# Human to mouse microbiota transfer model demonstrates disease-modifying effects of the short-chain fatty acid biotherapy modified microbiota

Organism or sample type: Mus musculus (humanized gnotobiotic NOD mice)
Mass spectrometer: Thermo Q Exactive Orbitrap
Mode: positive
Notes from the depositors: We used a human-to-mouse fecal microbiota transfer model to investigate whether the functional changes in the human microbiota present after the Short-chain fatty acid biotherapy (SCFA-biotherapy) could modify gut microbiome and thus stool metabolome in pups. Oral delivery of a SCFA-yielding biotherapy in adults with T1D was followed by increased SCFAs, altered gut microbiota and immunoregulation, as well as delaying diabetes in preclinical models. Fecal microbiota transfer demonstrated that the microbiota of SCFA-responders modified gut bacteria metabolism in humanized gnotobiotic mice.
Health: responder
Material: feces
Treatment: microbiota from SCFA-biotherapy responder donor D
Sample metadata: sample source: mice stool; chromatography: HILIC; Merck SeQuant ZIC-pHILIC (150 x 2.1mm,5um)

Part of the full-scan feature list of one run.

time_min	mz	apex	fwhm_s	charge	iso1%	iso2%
15.67	231.0981	1.5e6	15	-	-	-
15.67	331.1638	1.2e6	23	-	-	-
15.69	241.1188	1.7e6	17	-	-	-
15.69	296.0987	1.6e6	26	-	-	-
15.70	262.1406	2.5e6	14	-	-	-
15.72	445.1933	2.7e6	41	1	36	-
15.72	264.6193	2.1e6	15	2	36	-
15.72	195.0295	1.7e6	15	-	-	-
15.72	165.0955	1.4e6	14	-	-	-
15.72	290.0881	1.3e6	35	-	-	-
15.73	246.1089	2.5e6	18	-	-	-
15.73	324.1295	2.2e6	21	-	-	-
15.73	342.1666	2.2e6	20	-	-	-
15.75	360.1766	2.5e6	18	1	28	-
15.75	304.1699	1.9e6	17	-	-	-
15.78	398.1330	2.0e6	18	-	-	-
15.78	117.0549	1.3e6	13	-	-	-
15.78	408.1653	1.1e6	19	-	-	-
15.79	269.1865	2.9e6	35	-	-	-
15.81	340.1875	1.1e6	32	-	-	-
15.82	168.0789	3.1e6	66	-	-	-
15.82	242.1254	1.3e6	18	-	-	-
15.84	113.0711	1.3e6	14	-	-	-
15.86	298.1040	3.3e6	26	-	-	-
15.86	272.1727	1.6e6	70	-	-	-
15.86	344.1574	1.3e6	18	-	-	-
15.87	367.1142	2.6e6	17	1	24	-
15.87	198.0855	2.4e6	13	-	-	-
15.87	389.1185	1.3e6	17	-	-	-
15.89	311.1607	5.4e6	16	-	-	-
15.89	305.1469	2.4e6	17	-	-	-
15.89	321.0661	2.3e6	15	2	33	-
15.89	296.1611	2.2e6	16	1	17	-
15.89	317.1459	1.5e6	19	-	-	-
15.89	359.1207	1.0e6	16	-	-	-
15.90	330.1188	2.0e6	19	-	-	-
15.90	233.1248	1.8e6	15	-	-	-
15.90	261.1198	1.2e6	17	-	-	-
15.90	339.1543	1.1e6	16	-	-	-
15.90	434.2132	1.1e6	21	-	-	-
15.90	392.1309	1.1e6	14	-	-	-
15.92	209.1402	2.1e6	15	-	-	-
15.92	372.1870	1.8e6	23	-	-	-
15.92	641.1250	1.3e6	18	-	-	-
15.92	303.1183	1.2e6	18	-	-	-
15.93	114.1028	1.2e6	14	-	-	-
15.96	127.0687	4.1e6	16	-	-	-
15.96	324.1921	2.1e6	16	1	21	-
15.96	267.1343	1.5e6	16	1	27	-
15.96	492.1931	1.4e6	49	-	-	-
15.96	225.1239	1.0e6	15	-	-	-
15.98	332.1569	3.7e6	15	1	14	-
15.98	370.1733	2.8e6	17	-	-	-
15.98	278.1869	1.3e6	22	-	-	-
15.98	312.1560	1.1e6	16	-	-	-
15.98	205.1017	1.1e6	26	-	-	-
15.99	429.2466	1.4e6	17	-	-	-
16.03	358.2103	1.3e6	18	-	-	-
16.03	509.2625	1.0e6	15	1	32	-
16.04	260.1360	3.0e6	16	-	-	-
16.04	261.1562	2.5e6	15	-	-	-
16.04	351.1769	2.0e6	37	-	-	-
16.04	289.1514	1.9e6	15	-	-	-
16.04	343.1739	1.8e6	13	-	-	-
16.04	276.1675	1.3e6	15	-	-	-
16.06	307.0962	1.7e6	16	1	19	-
16.07	218.1505	5.4e6	16	-	-	-
16.07	310.1767	3.8e6	17	1	19	-
16.07	390.2001	1.1e6	18	-	-	-
16.09	271.1289	2.0e6	13	-	-	-
16.10	375.1762	4.4e6	16	1	35	8
16.10	233.1502	4.0e6	16	1	17	-
16.10	427.2449	2.7e6	21	1	31	-
16.10	425.2137	1.0e6	17	-	-	-
16.12	319.1618	3.6e6	17	-	-	-
16.12	266.1869	2.1e6	26	1	16	-
16.12	472.2084	1.7e6	35	-	-	-
16.13	291.1544	1.9e6	18	-	-	-
16.13	270.1454	1.7e6	17	-	-	-
16.13	234.0436	1.1e6	18	-	-	-
16.15	382.0832	1.5e6	34	-	-	-
16.15	192.1389	1.2e6	68	-	-	-
16.15	228.0622	1.2e6	12	-	-	-
16.16	257.1503	3.1e6	21	-	-	-
16.16	291.1313	1.6e6	15	-	-	-
16.23	304.1876	3.9e6	15	1	13	-
16.24	407.2296	5.2e6	19	1	24	-
16.24	116.0709	5.0e6	14	1	7	-
16.24	329.1720	4.6e6	15	1	25	-
16.24	261.1448	1.4e6	14	-	-	-
16.26	98.0602	1.2e6	13	-	-	-
16.29	334.1614	3.0e6	32	-	-	-
16.30	326.0496	3.5e6	106	-	-	-
16.35	271.1409	4.0e6	17	2	28	-
16.35	172.0722	1.8e6	20	-	-	-
16.35	325.1608	1.7e6	23	-	-	-
16.35	285.1568	1.4e6	19	-	-	-
16.35	282.1939	1.2e6	26	-	-	-
16.37	262.1519	1.6e6	15	-	-	-
16.37	372.1151	1.1e6	40	-	-	-
16.38	197.0985	1.4e6	20	2	21	-
16.41	264.0720	2.8e6	15	1	9	-
16.41	416.2149	1.0e6	24	-	-	-
16.43	717.4681	1.2e6	64	-	-	-
16.43	261.0489	1.1e6	17	-	-	-
16.44	180.0872	5.4e6	23	-	-	-
16.44	267.1344	1.9e6	13	-	-	-
16.44	421.2451	1.7e6	20	-	-	-
16.46	262.1401	2.3e6	14	-	-	-
16.46	402.2021	1.2e6	24	-	-	-
16.46	262.0499	1.1e6	15	-	-	-
16.50	404.2148	2.4e6	30	1	22	-
16.50	278.0876	1.6e6	20	-	-	-
16.50	277.1512	1.2e6	13	-	-	-
16.52	329.0985	3.0e6	16	1	16	-
16.52	301.1167	1.3e6	21	-	-	-
16.54	94.9298	3.4e6	22	-	-	-
16.54	312.1560	1.1e6	18	-	-	-
16.55	377.1535	1.3e6	11	-	-	-
16.55	292.1031	1.2e6	19	-	-	-
16.57	296.1973	1.3e6	30	-	-	-
16.58	253.1189	1.5e6	12	1	24	-
16.58	335.1010	1.2e6	14	-	-	-
16.60	276.1546	2.0e6	16	-	-	-
16.60	305.1466	1.5e6	21	-	-	-
16.60	410.2042	1.0e6	27	-	-	-
16.63	491.3004	2.1e6	47	-	-	-
16.63	246.1089	1.8e6	14	-	-	-
16.63	515.7563	1.6e6	17	2	43	-
16.66	393.2138	4.4e6	16	-	-	-
16.70	146.1655	3.8e6	94	-	-	-
16.70	344.1804	1.2e6	20	-	-	-
16.70	443.7291	1.1e6	18	-	-	-
16.70	178.8739	1.1e6	43	-	-	-
16.73	522.2039	4.7e6	43	-	-	-
16.73	94.9297	3.9e6	9	-	-	-
16.76	160.9018	2.9e6	64	-	-	-
16.78	403.2558	2.3e6	16	1	27	-
16.78	132.1022	2.3e6	28	-	-	-
16.78	287.1011	1.7e6	27	-	-	-
16.78	367.2058	1.5e6	28	1	25	-
16.80	543.1336	2.8e6	38	-	-	-
16.81	176.8758	4.7e6	43	-	-	-
16.81	310.1765	2.2e6	14	1	19	-
16.81	272.6587	1.4e6	28	-	-	-
16.81	523.2071	1.0e6	33	-	-	-
16.83	94.9297	4.2e6	16	-	-	-
16.83	257.0903	3.6e6	15	1	11	-
16.86	205.1190	1.6e6	24	-	-	-
16.86	258.1449	1.4e6	15	-	-	-
16.86	191.1397	1.0e6	20	-	-	-
16.89	285.0965	1.6e6	14	-	-	-
16.90	347.2293	2.2e6	17	-	-	-
16.90	372.1923	2.0e6	17	-	-	-
16.92	448.2047	4.7e6	23	1	27	-
16.92	307.2497	1.5e6	58	1	25	-
16.93	437.2405	2.2e6	19	1	30	-
16.95	277.1040	1.2e6	15	-	-	-
16.96	584.1596	3.4e6	31	-	-	-
16.96	198.1608	1.5e6	24	-	-	-
16.96	389.1916	1.1e6	16	-	-	-
17.02	190.1192	1.4e6	13	-	-	-
17.02	309.0870	1.2e6	18	-	-	-
17.02	287.1431	1.1e6	29	-	-	-
17.04	302.1715	3.0e6	29	-	-	-
17.04	386.1782	1.4e6	25	-	-	-
17.04	204.1348	1.2e6	17	-	-	-
17.04	262.1518	1.0e6	17	-	-	-
17.06	449.2403	3.1e6	29	-	-	-
17.06	279.1558	1.7e6	22	-	-	-
17.06	227.1145	1.6e6	19	-	-	-
17.06	218.1254	1.4e6	14	-	-	-
17.07	94.9298	2.9e6	15	-	-	-
17.07	233.1508	1.5e6	14	-	-	-
17.07	685.2596	1.2e6	32	-	-	-
17.07	563.2304	1.1e6	31	-	-	-
17.10	102.1279	1.1e6	34	-	-	-
17.12	255.1707	2.9e6	68	1	17	-
17.12	347.1678	2.9e6	15	1	22	9
17.12	452.2252	2.5e6	19	1	17	-
17.12	816.2988	1.7e6	36	-	-	-
17.12	654.2457	1.3e6	54	-	-	-
17.13	357.1176	3.4e6	16	-	-	-
17.15	362.1689	1.2e6	28	-	-	-
17.15	369.1782	1.2e6	19	-	-	-
17.16	684.2563	3.7e6	33	-	-	-
17.16	293.1714	2.6e6	15	1	13	-
17.16	337.1728	1.1e6	15	-	-	-
17.18	257.1503	1.9e6	37	-	-	-
17.19	705.1855	1.5e6	29	-	-	-
17.21	335.1567	1.6e6	17	-	-	-
17.21	391.1828	1.5e6	18	-	-	-
17.24	374.1197	1.6e6	18	-	-	-
17.25	281.1863	1.3e6	43	-	-	-
17.25	402.1626	1.3e6	16	-	-	-
17.27	387.1623	1.8e6	21	1	21	-
17.27	209.1397	1.3e6	16	-	-	-
17.30	344.1567	3.0e6	16	-	-	-
17.30	222.1089	2.6e6	16	-	-	-
17.33	258.0977	3.0e6	19	1	17	-
